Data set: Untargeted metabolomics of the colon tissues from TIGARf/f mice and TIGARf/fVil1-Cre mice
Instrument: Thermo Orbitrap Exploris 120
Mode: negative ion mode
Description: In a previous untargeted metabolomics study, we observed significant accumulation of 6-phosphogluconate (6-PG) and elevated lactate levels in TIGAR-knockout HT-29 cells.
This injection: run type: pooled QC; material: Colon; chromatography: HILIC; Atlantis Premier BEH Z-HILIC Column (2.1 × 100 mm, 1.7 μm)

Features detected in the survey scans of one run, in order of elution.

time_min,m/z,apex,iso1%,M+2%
5.34,365.0178,1.2e6,-,-
5.34,175.0248,1.1e6,-,-
5.34,243.0623,8.1e5,-,-
5.34,72.0091,7.6e5,-,-
5.34,207.0146,7.3e5,-,-
5.34,143.9758,7.2e5,-,-
5.34,280.0494,5.4e5,-,-
5.34,220.9762,4.4e5,-,-
5.34,246.0442,4.3e5,-,-
5.35,363.0370,4.8e6,16,-
5.35,188.0564,1.8e6,-,-
5.35,362.0406,1.2e6,18,62
5.35,269.0878,1.1e6,-,-
5.35,125.9653,8.4e5,-,-
5.35,131.0350,7.2e5,-,-
5.35,303.0236,6.3e5,-,-
5.35,259.0130,4.6e5,-,-
5.35,309.0317,1.1e6,9,-
5.35,320.9875,1.1e6,-,-
5.35,367.0684,5.0e5,-,-
5.35,322.9829,4.9e5,-,-
5.35,193.0354,4.4e6,7,-
5.35,100.9336,1.1e6,-,-
5.35,636.1992,8.9e5,27,-
5.35,504.0771,7.7e5,23,-
5.35,115.9208,5.8e5,-,-
5.35,170.0458,5.5e5,-,-
5.35,265.0831,5.0e5,-,-
5.35,343.9667,4.1e5,-,-
5.35,295.0936,4.0e5,-,-
5.36,105.0194,3.5e6,3,-
5.36,307.1147,3.3e6,14,-
5.36,113.0245,1.0e6,-,-
5.36,74.0247,8.9e5,-,-
5.36,72.9931,8.4e5,-,-
5.36,98.0248,5.8e5,-,-
5.36,331.0137,5.7e5,-,-
5.36,334.1257,1.8e6,-,-
5.36,357.1033,5.0e5,-,-
5.37,448.1028,8.8e5,18,-
5.37,130.0510,1.1e6,-,-
5.37,101.0246,1.1e6,-,-
5.37,225.0993,1.1e6,11,-
5.37,280.1038,4.2e5,-,-
5.37,154.0122,4.1e5,-,-
5.38,231.0623,2.0e6,9,-
5.38,274.1045,8.6e5,11,-
5.38,287.9818,6.2e5,-,-
5.38,478.0478,5.0e5,13,-
5.39,128.0354,3.7e6,-,-
5.39,170.0459,2.0e6,11,-
5.39,144.0667,7.9e5,-,-
5.39,112.0517,1.6e6,-,-
5.39,175.0444,1.5e6,-,-
5.39,117.0193,6.9e5,-,-
5.39,171.0064,5.7e5,-,-
5.40,345.0098,4.5e5,-,-
5.40,116.9286,4.1e5,-,-
5.40,73.0295,1.3e6,-,-
5.40,247.9711,8.6e5,-,-
5.40,217.0078,4.9e5,-,-
5.41,156.0302,2.1e6,11,-
5.41,141.0170,1.9e6,-,-
5.41,217.0030,9.9e5,-,-
5.41,83.0251,6.3e5,-,-
5.41,156.0666,6.1e5,10,-
5.41,116.0717,4.0e5,-,-
5.41,71.0139,9.1e5,-,-
5.42,160.0615,2.5e6,-,-
5.42,168.9893,1.3e6,-,-
5.42,377.1131,1.1e6,17,4
5.42,112.0404,7.5e5,8,-
5.42,273.9661,8.6e5,6,-
5.43,175.0441,4.3e6,3,-
5.43,161.0456,4.0e5,-,-
5.44,78.9590,3.4e6,-,-
5.44,124.0074,1.6e6,3,-
5.44,112.0517,1.5e6,-,-
5.44,253.0500,5.7e5,10,-
5.45,105.0194,4.3e6,4,-
5.45,170.0459,1.4e6,-,-
5.45,304.1151,8.6e5,13,-
5.45,504.0772,7.6e5,21,-
5.45,96.9696,2.0e6,-,-
5.45,239.0343,1.4e6,8,4
5.45,367.0686,4.9e5,24,-
5.45,365.0015,4.7e5,-,-
5.45,425.5683,4.3e5,-,-
5.45,506.1392,4.1e5,24,-
5.45,321.0635,4.2e5,-,-
5.46,177.0041,6.0e5,-,-
5.46,99.0088,4.4e6,-,-
5.46,74.0247,8.1e5,-,-
5.47,191.0197,2.4e6,-,-
5.47,112.0517,1.6e6,-,-
5.47,87.0088,7.8e5,-,-
5.47,182.0435,4.6e5,-,-
5.48,160.0615,4.2e6,7,-
5.48,105.0194,2.5e6,-,-
5.48,101.0244,2.0e6,-,-
5.48,337.0777,5.3e5,-,-
5.48,116.0717,4.4e5,-,-
5.48,115.0037,1.8e6,-,-
5.48,222.0078,4.0e5,-,-
5.49,175.0441,3.9e6,-,-
5.49,156.0303,2.3e6,-,-
5.49,145.0142,1.4e6,9,-
5.49,112.0404,6.5e5,-,-
5.49,142.0510,6.0e5,-,-
5.49,85.0043,5.7e5,-,-
5.49,231.9921,5.5e5,-,-
5.49,441.0690,4.1e5,-,-
5.49,89.0244,2.4e6,-,-
5.49,101.0244,3.4e6,-,-
5.49,112.0517,1.5e6,-,-
5.50,382.0999,2.0e6,-,-
5.50,272.0888,1.2e6,-,-
5.50,165.0405,5.6e5,-,-
5.50,191.0197,3.0e6,-,-
5.50,240.0184,7.6e5,-,-
5.50,400.9706,4.5e5,-,-
5.51,229.0119,2.4e6,-,-
5.51,196.8949,2.0e6,-,-
5.51,800.0699,7.3e5,40,-
5.51,209.0303,4.4e5,-,-
5.51,135.0299,1.4e6,-,-
5.51,364.9496,8.5e5,-,-
5.51,271.9315,6.6e5,22,-
5.51,365.0014,6.6e5,-,-
5.51,178.8842,3.9e5,-,-
5.52,252.0184,1.2e6,7,-
5.52,472.0624,1.1e6,18,-
5.52,250.9727,1.1e6,-,-
5.52,366.9652,9.7e5,-,-
5.52,541.0353,5.9e5,-,-
5.52,363.0325,5.9e5,-,-
5.52,87.0451,4.7e5,-,-
5.52,268.9372,4.4e5,-,-
5.52,409.0427,4.5e6,13,4
5.52,519.0534,3.4e6,17,-
5.52,124.0074,2.1e6,-,-
5.52,408.0463,1.1e6,-,-
5.52,195.9920,9.1e5,-,-
5.52,298.0239,7.3e5,-,-
5.53,401.0251,1.9e6,8,-
5.53,152.0023,1.8e6,-,-
5.53,131.0350,1.8e6,-,-
5.53,390.0357,1.0e6,15,59
5.53,391.0321,3.7e6,-,-
5.53,258.0385,2.0e6,-,-
5.53,210.0078,6.4e5,-,-
5.53,216.9446,4.2e5,-,-
5.53,648.0961,4.1e5,-,-
5.54,314.0188,2.5e6,10,5
5.54,89.0244,2.4e6,-,-
5.54,695.0868,1.9e6,28,7
5.54,369.0212,1.8e6,13,-
5.54,87.0451,1.4e6,-,-
5.54,129.0194,1.3e6,-,-
5.54,211.0013,1.2e6,-,-
5.54,577.0588,1.1e6,15,-
5.54,242.0340,7.9e5,-,-
5.54,74.0248,7.7e5,-,-
5.54,559.0682,7.1e5,-,-
5.54,384.9953,5.9e5,-,-
5.54,217.0161,4.8e5,-,-
5.54,663.0481,3.4e6,25,7
5.54,517.0377,2.5e6,17,5
5.54,348.0363,7.1e5,-,-
5.54,361.0171,4.8e5,-,-
5.54,268.9160,3.8e6,-,-
5.54,131.0350,3.3e6,-,-
5.54,954.1213,8.5e5,24,-
5.54,494.0467,8.4e5,-,-
5.54,111.0200,8.3e5,-,-
5.54,79.9573,6.5e5,-,-
5.54,563.0685,6.1e5,21,-
5.54,402.9945,6.0e5,-,-
5.54,976.1026,4.4e5,39,-
5.55,558.0645,4.0e6,-,-
5.55,101.0244,3.8e6,5,-
5.55,145.0143,1.8e6,-,-
5.55,248.9571,1.4e6,-,-
5.55,470.0467,1.2e6,12,-
5.55,367.0684,9.6e5,-,-
5.55,380.9444,9.6e5,-,-
5.55,328.9372,9.5e5,-,-
5.55,426.0109,9.0e5,-,-
5.55,180.9000,8.4e5,-,-
5.55,644.0303,7.3e5,18,-
5.55,106.9809,7.0e5,-,-
5.55,225.0074,6.2e5,-,-
5.55,269.9159,4.4e5,23,-
5.55,282.0385,4.0e5,-,-
5.55,89.0244,3.1e6,-,-
5.55,628.0561,2.9e6,20,-
5.55,302.5335,2.4e6,25,-
5.55,398.9551,8.3e5,-,-
5.56,87.0451,1.3e6,-,-
5.56,481.0498,6.5e5,29,-
